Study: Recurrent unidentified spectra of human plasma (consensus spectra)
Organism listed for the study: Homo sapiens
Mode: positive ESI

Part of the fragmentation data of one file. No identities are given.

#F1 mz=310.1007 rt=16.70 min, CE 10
#m/z  INTENSITY (%)
80.9477  1
245.0694  1
246.9050  1
263.0803  1
264.9160  1
268.0858  1
268.8632  1
268.9231  1
268.9535  10
268.9973  1
269.9591  1
286.9182  5
286.9339  2
286.9632  5
287.8885  1
287.9214  1
287.9710  2
310.1007  100

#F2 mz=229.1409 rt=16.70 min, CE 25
#m/z  INTENSITY (%)
56.9647  1
57.0698  1
84.9596  1
88.0756  1
109.1010  1
128.1069  1
158.0601  1
160.0069  1
164.9156  1
178.0175  2
179.0028  1
180.0331  2
187.0863  1
188.9870  1
198.0438  1
206.0121  4
206.9978  2
211.0866  1
224.0228  5
229.1411  100

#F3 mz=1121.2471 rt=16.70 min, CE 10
#m/z  INTENSITY (%)
1121.2480  44
1121.5807  100

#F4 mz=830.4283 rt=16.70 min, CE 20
#m/z  INTENSITY (%)
84.0447  5
84.0810  2
86.0967  4
102.0553  10
129.1025  36
199.0715  4
204.1345  14
216.0981  4
226.0824  20
227.0668  3
242.1864  3
244.0929  25
245.0963  2
269.1246  5
297.1194  10
315.1300  8
317.2184  14
412.1462  6
430.1570  4
446.2613  3
481.1675  3
499.1782  5
723.3922  2
798.4187  3
812.1739  2
821.6715  2
821.9222  5
822.1712  4
822.4206  3
825.9261  45
826.1761  91
826.4260  89
826.6762  57
826.9267  30
827.1766  11
830.4286  100

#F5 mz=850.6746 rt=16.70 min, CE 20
#m/z  INTENSITY (%)
246.1536  4
324.6636  3
389.1852  2
444.7016  2
843.1704  1
846.1712  2
846.4212  7
846.6721  7
846.9216  4
847.1736  2
847.4200  1
850.6740  100

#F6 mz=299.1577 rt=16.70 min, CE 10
#m/z  INTENSITY (%)
245.2262  1
257.9810  2
259.0641  2
263.2368  1
277.0747  2
280.2354  1
281.2477  1
283.1753  4
299.1577  100

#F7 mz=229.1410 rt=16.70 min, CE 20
#m/z  INTENSITY (%)
109.1011  1
164.9157  1
178.0175  1
206.0124  3
206.9290  1
206.9978  1
224.0229  4
229.1411  100

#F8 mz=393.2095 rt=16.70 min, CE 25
#m/z  INTENSITY (%)
64.9759  1
80.9465  1
82.9434  1
86.0949  1
90.9751  1
132.9858  1
135.0019  1
149.0223  1
150.0255  1
201.1225  2
256.9050  1
274.9160  1
310.8454  1
320.8299  1
322.2525  1
329.0223  1
329.1771  1
338.8410  1
347.0321  2
393.2094  100

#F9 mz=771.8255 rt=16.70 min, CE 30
#m/z  INTENSITY (%)
72.0812  44
84.0447  7
86.0968  100
102.0553  18
115.0505  10
118.0865  45
120.0811  37
129.1025  30
172.0719  21
175.1080  83
184.0735  8
185.1288  7
187.0717  9
198.0877  11
201.0872  31
232.1293  22
243.1452  14
244.0932  8
255.1091  10
258.1086  14
271.1401  23
277.0821  15
283.1037  16
289.1510  39
295.0927  8
301.1150  9
315.1302  9
354.1773  12
400.1831  8
418.1931  15
489.2307  13
550.1795  9
568.1887  7
710.2272  14
722.2282  10
740.2367  18

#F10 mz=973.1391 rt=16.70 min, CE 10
#m/z  INTENSITY (%)
973.1392  63
973.4730  100

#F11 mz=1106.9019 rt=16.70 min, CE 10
#m/z  INTENSITY (%)
1106.9025  48
1107.2357  100

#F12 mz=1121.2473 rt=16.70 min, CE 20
#m/z  INTENSITY (%)
80.9425  2
246.1516  25
361.1793  2
1115.9109  1
1121.2478  100

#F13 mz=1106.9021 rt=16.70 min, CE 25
#m/z  INTENSITY (%)
84.0449  4
84.0814  18
86.0970  9
102.0554  6
129.1027  100
130.1061  6
187.1083  9
199.0716  3
204.1347  73
205.1383  5
226.0826  14
242.1867  22
244.0932  18
259.0928  3
269.1251  4
297.1198  11
315.1303  5
317.2188  32
318.2221  5
372.1770  3
412.1468  4
428.2504  5
430.1568  6
446.2614  13
481.1678  3
499.1780  6
517.1897  4
575.3029  9
612.2624  3
736.4099  3
792.9521  4
803.3858  3
857.9728  4
867.9059  3
916.4710  3
1106.9025  3

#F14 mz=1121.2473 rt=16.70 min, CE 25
#m/z  INTENSITY (%)
80.9424  3
175.1139  3
201.0822  3
246.1515  100
247.1552  8
343.1686  2
361.1789  11
587.2853  4
587.7866  2
630.8007  4
631.3015  3
648.3227  7
687.3441  3
751.3909  10
751.8925  7
752.3938  3
1055.2239  3
1092.2340  2
1115.5773  5
1115.9064  3
1116.2394  6
1116.5776  2
1121.2476  79

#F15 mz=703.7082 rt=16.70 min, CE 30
#m/z  INTENSITY (%)
70.0620  100
72.0777  11
80.9447  6
86.0934  34
110.0683  21
127.0837  12
155.0787  66
184.0706  31
226.1527  8
227.1114  24
254.1476  33
367.2324  6
375.6725  7
379.6752  6
413.2309  7
415.1949  9
418.2064  8
421.1813  8
424.1991  95
424.7006  39
425.2026  11
439.1920  39
440.1949  7
455.7753  7
464.2126  10
469.7729  6
484.2871  9
498.2839  28
498.7849  13
501.2366  53
501.7378  24
502.2397  8
538.2610  17
540.8284  20
541.3299  11
554.8269  11

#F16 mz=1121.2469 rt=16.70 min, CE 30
#m/z  INTENSITY (%)
70.0598  4
86.0912  9
101.0658  4
110.0662  4
129.0971  4
173.0871  6
175.1141  10
201.0823  18
229.1247  4
242.1453  7
246.1515  100
247.1554  9
258.1038  4
314.1667  5
324.6617  3
343.1687  3
361.1789  13
362.1811  3
371.1886  4
389.1835  5
587.2847  12
587.7854  6
630.8007  8
631.3014  6
648.3218  7
687.3436  4
687.8439  3
751.3907  11
751.8921  9
752.3928  3
931.4881  3
1115.5768  4
1115.9076  6
1116.2421  4
1116.5706  3
1121.2482  20

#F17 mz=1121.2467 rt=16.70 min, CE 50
#m/z  INTENSITY (%)
70.0599  78
83.0552  9
84.0392  46
84.0756  57
86.0912  100
101.0658  34
102.0498  34
110.0662  93
112.0819  17
115.0815  19
129.0609  11
129.0972  50
131.1129  17
155.0767  12
173.0873  42
175.1142  8
183.1445  16
185.0874  7
187.0667  11
197.1238  9
201.0824  50
212.0984  10
215.1345  10
225.1190  10
239.1095  10
240.0935  8
240.1297  16
241.0775  10
242.1455  15
246.1517  15
249.0940  8
251.1460  11
258.1041  9
267.1048  15
268.1364  10
362.1786  10

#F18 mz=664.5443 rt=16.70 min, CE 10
#m/z  INTENSITY (%)
244.0926  2
660.9420  20
661.1422  29
661.3435  28
661.5424  15
661.7428  9
661.9450  2
662.1416  1
664.5441  100

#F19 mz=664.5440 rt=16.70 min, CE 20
#m/z  INTENSITY (%)
84.0448  39
86.0968  19
102.0553  26
129.1026  49
181.0609  11
204.1344  16
226.0825  100
244.0930  42
252.0979  9
269.1247  37
297.1195  70
317.2185  24
349.1142  15
366.1406  10
412.1461  36
481.1676  14
499.1783  26
528.9706  11
529.3051  11
575.3036  19
641.0974  18
641.3483  22
641.5992  16
641.8504  10
657.3387  14
657.5386  35
657.7397  40
657.9382  36
658.1395  16
658.3399  10
660.9430  52
661.1419  86
661.3418  83
661.5429  59
661.7443  24
664.5447  21

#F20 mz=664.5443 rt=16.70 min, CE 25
#m/z  INTENSITY (%)
72.0812  15
84.0447  52
84.0811  10
86.0968  44
101.0713  14
102.0553  34
129.1025  100
173.1286  21
181.0610  14
187.0715  12
198.0876  7
199.0715  12
201.1235  12
203.0664  8
204.1344  29
209.0559  12
216.0980  9
226.0824  91
227.0668  8
227.0860  8
242.1501  10
242.1866  10
244.0929  29
252.0982  14
269.1245  28
274.1037  10
297.1194  43
317.2185  23
323.1352  8
349.1143  27
366.1406  9
412.1462  15
481.1674  11
482.1498  11
499.1782  16
575.3034  14

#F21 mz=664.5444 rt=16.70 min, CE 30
#m/z  INTENSITY (%)
72.0811  12
84.0447  40
84.0811  20
86.0967  55
87.0556  5
88.0396  6
101.0712  15
102.0552  24
129.1025  100
130.1058  6
131.1181  5
141.0662  5
173.1286  25
181.0609  11
187.0715  7
187.1080  5
199.0715  8
201.1235  8
203.0666  6
204.1344  29
209.0559  8
226.0824  38
242.1501  7
242.1865  9
244.0930  12
252.0979  11
256.0930  5
269.1246  10
274.1036  8
297.1195  14
298.1400  5
317.2185  13
349.1144  14
412.1458  4
482.1507  5
575.3038  6

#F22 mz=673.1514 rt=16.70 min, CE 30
#m/z  INTENSITY (%)
84.0414  7
84.0779  10
86.0935  62
101.0681  10
102.0521  26
110.0684  6
129.0995  23
131.1151  8
155.0789  22
173.0896  97
174.0931  7
201.0846  100
202.0884  8
215.1368  5
242.1477  15
246.1539  13
314.1692  8
324.6641  22
325.1652  7
389.1858  8
391.8595  10
392.1935  6
587.2874  26
587.7885  15
588.2889  6
630.8033  24
631.3045  14
631.8043  6
633.1353  7
633.3359  13
633.5364  11
633.7361  7
645.8493  5
655.5421  6
655.7423  5
673.1519  11

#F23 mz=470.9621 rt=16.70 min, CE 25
#m/z  INTENSITY (%)
60.0446  3
70.0654  100
71.0687  4
84.0446  19
84.0810  10
86.0967  62
87.0999  4
101.0712  12
102.0552  10
129.0660  3
129.1025  7
141.0661  7
153.1024  7
159.0766  7
171.1130  7
175.1188  2
187.0714  6
197.1286  37
198.1320  4
215.1391  10
225.1235  9
241.0821  3
242.1502  3
246.1562  7
258.1083  2
289.1473  4
324.6657  10
325.1671  3
353.1815  8
353.6684  3
389.1875  8
389.6897  3
391.8613  2
446.7008  17
447.2019  6
453.7077  4

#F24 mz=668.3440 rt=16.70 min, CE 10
#m/z  INTENSITY (%)
664.8374  1
668.3434  100

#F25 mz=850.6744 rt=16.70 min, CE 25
#m/z  INTENSITY (%)
173.0883  1
201.0840  2
246.1530  7
324.6632  5
325.1644  2
389.1851  4
389.6862  1
444.7011  2
800.9040  2
801.1554  1
828.6630  1
828.9109  1
832.9169  2
833.1658  4
833.4171  2
839.1711  1
841.9183  1
842.1661  2
842.4189  1
843.1706  2
843.4208  5
843.6693  4
843.9217  2
844.1736  1
846.1721  9
846.4210  19
846.6716  18
846.9215  14
847.1722  9
847.4196  4
847.6711  2
850.6739  100

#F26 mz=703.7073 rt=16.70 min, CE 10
#m/z  INTENSITY (%)
501.2360  1
554.8258  1
703.7068  100

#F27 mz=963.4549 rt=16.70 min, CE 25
#m/z  INTENSITY (%)
80.9442  9
91.0354  10
110.0677  10
126.0515  14
138.0516  13
144.0623  14
168.0621  9
186.0729  57
186.1204  29
204.0836  51
214.1155  9
274.0892  32
292.1004  9
333.1643  11
351.1749  22
366.1372  23
797.1402  9
797.3913  12
799.3973  17
799.6479  30
799.8989  30
800.1493  21
837.6553  8
846.1652  8
850.1669  53
850.4184  100
850.6687  86
850.9193  60
851.1692  32
851.4198  10
890.6814  48
890.9316  95
891.1820  91
891.4330  56
891.6830  25
959.2046  9

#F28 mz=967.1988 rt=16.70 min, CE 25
#m/z  INTENSITY (%)
87.0792  29
129.1023  21
144.0656  23
186.0761  67
186.1237  34
204.0867  64
313.1747  34
351.1775  29
407.0972  100
409.0921  20
792.3840  18
795.6373  32
795.8882  48
796.1387  45
796.3873  27
796.6395  18
803.1409  23
803.3909  47
803.6416  72
803.8919  36
835.6499  27
835.9028  21
836.1511  23
842.9033  20
843.1543  43
843.4058  39
843.6563  32
846.6550  26
846.9074  25
847.1575  20
853.9091  27
854.1613  62
854.4113  96
854.6631  58
854.9130  46
855.1636  22

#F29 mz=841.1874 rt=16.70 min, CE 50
#m/z  INTENSITY (%)
56.0487  7
70.0644  68
83.0596  8
84.0437  52
84.0801  64
86.0957  100
101.0702  28
102.0542  37
110.0706  92
112.0862  10
115.0858  11
129.0651  9
129.1015  68
131.1172  15
155.0808  14
157.0964  7
173.0914  41
175.1183  8
183.1485  13
187.0707  7
197.1278  9
201.0864  33
212.1023  10
215.1384  12
225.1228  9
239.1133  8
240.0973  8
240.1335  18
241.0814  9
242.1493  12
246.1555  13
251.1498  7
258.1078  7
267.1084  12
268.1401  7
362.1819  7

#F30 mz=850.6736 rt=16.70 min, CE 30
#m/z  INTENSITY (%)
86.0926  11
173.0887  14
175.1155  6
201.0837  21
246.1529  28
324.6630  35
325.1648  11
389.1848  17
389.6858  5
444.7010  4
800.9035  7
801.1546  6
828.6627  7
828.9127  7
832.9155  8
833.1657  15
833.4158  13
833.6652  9
833.9165  6
838.9170  5
839.1668  6
841.9191  8
842.1676  10
842.4162  7
843.1707  10
843.4205  17
843.6717  14
843.9237  9
844.1733  5
846.1708  22
846.4209  52
846.6707  55
846.9207  35
847.1715  24
847.4220  11
850.6737  100

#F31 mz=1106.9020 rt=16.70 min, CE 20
#m/z  INTENSITY (%)
84.0813  4
129.1028  23
178.2300  2
204.1347  42
205.1377  3
242.1868  7
244.0935  3
317.2187  27
318.2215  3
428.2507  2
430.1560  1
446.2613  12
447.2640  3
517.1885  2
575.3048  5
792.9483  3
793.4520  3
857.4699  2
857.4761  1
857.9739  6
916.4764  3
964.1868  2
964.5192  1
1039.5259  1
1081.8893  1
1082.5581  2
1082.5632  1
1082.8971  4
1100.8964  5
1101.2294  13
1101.5625  2
1101.5713  2
1101.8987  7
1102.2307  4
1106.9021  100

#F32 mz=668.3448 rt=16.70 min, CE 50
#m/z  INTENSITY (%)
56.0465  3
60.0414  4
70.0622  49
72.0778  5
83.0575  3
84.0414  15
84.0778  74
85.0812  4
86.0935  28
101.0680  10
102.0521  4
106.0470  6
110.0684  61
111.0718  3
115.0837  3
120.0780  47
121.0814  4
129.0995  100
130.1028  6
136.0729  34
142.0836  3
173.0895  3
176.1157  4
187.1051  8
199.1053  15
201.0847  3
225.0958  6
226.1526  13
227.1003  20
242.1477  3
257.1231  3
298.1376  8
299.1374  8
334.1494  6
352.1596  9
403.1809  8

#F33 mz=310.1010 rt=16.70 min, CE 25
#m/z  INTENSITY (%)
80.9477  5
84.9596  3
85.0282  5
165.9711  3
183.9817  4
201.9479  10
203.9031  2
206.9976  6
210.0373  7
219.9584  5
227.0636  2
239.0636  3
245.0697  5
246.9053  3
253.0788  2
263.0806  2
263.9487  2
267.0588  100
268.0620  7
282.1063  7
286.9189  15
287.8909  3
287.9213  2
310.1010  96

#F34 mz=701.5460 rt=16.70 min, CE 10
#m/z  INTENSITY (%)
658.9441  64
659.1450  100
659.3454  99
659.5453  64
659.7460  31
659.9460  15
660.1490  4

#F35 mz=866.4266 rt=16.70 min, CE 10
#m/z  INTENSITY (%)
805.2077  1
807.8062  7
808.0064  14
808.2064  18
808.4062  13
808.6053  7
808.8062  4
809.0063  1
862.8245  1
866.4253  100

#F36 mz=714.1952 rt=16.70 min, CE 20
#m/z  INTENSITY (%)
70.0643  15
72.0801  10
110.0705  18
186.1231  34
214.1178  11
263.1384  80
264.1416  11
333.1666  3
351.1769  12
421.7006  5
527.7402  6
577.2746  32
577.7761  19
578.2783  4
678.6755  3
678.8429  11
679.0099  16
679.1775  10
679.3428  2
711.3603  5
711.5253  11
711.6924  8
711.8589  9
712.0267  5
714.1957  100

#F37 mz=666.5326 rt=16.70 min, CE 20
#m/z  INTENSITY (%)
86.0966  1
150.0580  10
215.1388  7
243.1339  3
246.1557  4
261.0906  4
324.6660  23
325.1665  1
389.6868  1
392.1944  1
583.7651  1
587.2889  1
660.3322  1
662.9335  2
663.1332  20
663.3311  17
663.5308  11
663.7332  13
663.9319  2
664.1422  2
666.5335  100

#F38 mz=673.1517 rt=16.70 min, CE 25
#m/z  INTENSITY (%)
84.0447  4
84.0811  6
86.0967  38
101.0711  4
102.0552  14
129.1024  19
155.0817  15
173.0922  84
174.0958  6
201.0872  100
202.0906  7
242.1502  10
246.1563  8
314.1710  11
324.6661  24
325.1674  5
331.1979  4
389.1871  10
391.8608  8
392.1947  4
442.2300  4
482.2192  4
501.2642  3
538.7622  3
587.2873  29
587.7893  16
588.2907  6
612.8371  5
624.6584  5
624.9942  6
625.3280  4
630.8037  32
631.3043  20
631.8033  6
664.0214  5
673.1503  12

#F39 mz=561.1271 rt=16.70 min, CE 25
#m/z  INTENSITY (%)
70.0653  4
84.0447  7
84.0811  6
86.0968  51
87.0999  3
101.0710  4
102.0553  32
127.0869  2
128.0709  2
129.1025  13
131.1181  11
138.0553  2
155.0817  25
156.0657  2
173.0923  100
174.0956  9
197.1286  4
201.0872  70
202.0904  5
215.1393  5
225.1235  4
240.1347  3
242.1499  12
246.1565  5
314.1717  3
324.6658  16
325.1679  5
353.1827  3
389.1874  4
392.1956  2
482.2198  6
538.7617  4

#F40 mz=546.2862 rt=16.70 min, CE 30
#m/z  INTENSITY (%)
70.0653  27
84.0446  57
84.0809  26
86.0966  88
87.0999  5
101.0711  35
102.0550  8
110.0713  11
129.0660  15
129.1023  49
141.0661  8
153.1024  3
157.0971  4
171.1128  5
183.1493  10
197.1286  100
198.1321  11
225.1234  16
240.1343  14
241.0819  8
242.1501  5
246.1560  12
258.1086  5
267.1090  4
289.1477  4
324.6657  23
325.1678  5
353.1821  12
389.1879  3
391.8608  20
392.1955  8
396.2357  3
460.7578  3
482.2194  13
482.7205  5
538.7618  6
